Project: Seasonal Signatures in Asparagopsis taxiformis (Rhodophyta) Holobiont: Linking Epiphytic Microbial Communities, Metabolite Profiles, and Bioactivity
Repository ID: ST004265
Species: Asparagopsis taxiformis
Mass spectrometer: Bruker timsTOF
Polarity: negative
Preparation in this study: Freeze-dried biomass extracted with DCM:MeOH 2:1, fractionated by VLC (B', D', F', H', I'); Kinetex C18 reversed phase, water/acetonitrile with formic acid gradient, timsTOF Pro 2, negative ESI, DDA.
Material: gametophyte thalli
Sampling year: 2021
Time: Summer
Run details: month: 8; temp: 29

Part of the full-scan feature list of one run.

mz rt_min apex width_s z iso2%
116.983 0.42 6.7e4 7 - -
138.922 0.42 1.1e4 10 - -
182.912 0.42 1.0e4 7 - -
136.924 0.42 1.0e4 10 - -
180.914 0.42 1.0e4 7 - -
180.842 0.42 8.5e3 12 - -
118.998 0.45 1.6e5 7 - -
137.009 0.45 1.1e5 7 - -
100.988 0.45 1.1e5 8 - -
115.003 0.45 4.5e3 10 - -
236.877 0.48 1.3e5 5 - -
177.869 0.48 1.2e5 7 - -
274.822 0.48 9.6e4 7 - -
276.820 0.48 9.3e4 7 - -
160.843 0.48 9.3e4 9 - -
335.828 0.48 7.7e4 5 - -
333.830 0.48 7.6e4 5 - -
234.879 0.48 6.4e4 5 - -
238.875 0.48 6.3e4 5 - -
281.917 0.48 6.1e4 5 - -
182.825 0.48 6.1e4 9 - -
175.871 0.48 5.9e4 7 - -
179.867 0.48 5.8e4 7 - -
162.841 0.48 5.0e4 9 - -
158.845 0.48 4.9e4 9 - -
110.976 0.48 4.5e4 7 - -
201.990 0.48 4.4e4 7 - -
199.992 0.48 4.3e4 7 - -
392.838 0.48 3.6e4 5 - -
394.835 0.48 3.6e4 5 - -
279.919 0.48 3.3e4 5 - -
278.818 0.48 3.2e4 7 - -
180.827 0.48 3.0e4 11 - -
432.780 0.48 3.0e4 5 - -
252.921 0.48 2.9e4 5 - -
254.918 0.48 2.9e4 5 - -
272.824 0.48 2.9e4 7 - -
283.915 0.48 2.8e4 5 - -
491.788 0.48 2.7e4 5 - -
337.826 0.48 2.6e4 5 - -
331.832 0.48 2.5e4 5 - -
434.778 0.48 2.2e4 5 - -
257.795 0.48 2.1e4 5 - -
430.782 0.48 2.1e4 5 - -
146.975 0.48 2.0e4 7 - -
373.772 0.48 2.0e4 7 - -
250.941 0.48 1.8e4 7 - -
252.939 0.48 1.7e4 7 - -
268.982 0.48 1.7e4 5 - -
375.604 0.48 1.6e4 11 - -
355.088 0.48 1.5e4 9 - -
318.801 0.48 1.1e4 5 - -
373.606 0.48 1.1e4 11 - -
377.602 0.48 9.7e3 11 - -
316.804 0.48 9.0e3 5 - -
130.998 0.48 7.7e3 9 - -
124.991 0.48 7.3e3 9 - -
139.004 0.48 7.2e3 7 - -
103.004 0.48 6.7e3 9 - -
295.980 0.48 5.6e3 7 - -
212.951 0.48 5.0e3 9 - -
172.843 0.51 1.5e7 7 1 49
170.845 0.51 7.9e6 7 1 -
216.832 0.51 6.1e6 7 1 51
214.835 0.51 3.0e6 7 1 -
262.838 0.51 2.2e6 7 1 47
260.840 0.51 1.1e6 7 1 -
244.827 0.51 6.2e5 7 1 49
128.893 0.51 3.2e5 7 - -
242.829 0.51 3.1e5 7 - -
126.895 0.51 2.5e5 5 - -
490.662 0.51 1.7e5 5 - -
508.673 0.51 1.4e5 5 - -
344.762 0.51 1.4e5 7 - -
342.764 0.51 1.3e5 7 - -
218.888 0.51 1.2e5 7 - -
434.672 0.51 1.2e5 5 - -
488.664 0.51 1.1e5 5 - -
492.660 0.51 1.1e5 5 - -
510.671 0.51 9.6e4 5 - -
506.675 0.51 9.3e4 5 - -
432.674 0.51 8.0e4 5 - -
436.670 0.51 7.6e4 5 - -
130.890 0.51 7.6e4 5 - -
218.848 0.51 7.6e4 7 - -
200.878 0.51 5.2e4 7 - -
526.683 0.51 5.0e4 5 - -
346.760 0.51 4.5e4 7 - -
340.766 0.51 4.4e4 7 - -
198.881 0.51 4.1e4 5 - -
220.886 0.51 3.9e4 7 - -
222.907 0.51 3.6e4 7 - -
220.846 0.51 3.5e4 5 - -
528.681 0.51 3.4e4 5 - -
524.685 0.51 3.3e4 5 - -
446.712 0.51 3.3e4 5 - -
184.823 0.51 3.1e4 9 - -
462.667 0.51 3.0e4 5 - -
486.666 0.51 2.9e4 5 - -
494.658 0.51 2.5e4 5 - -
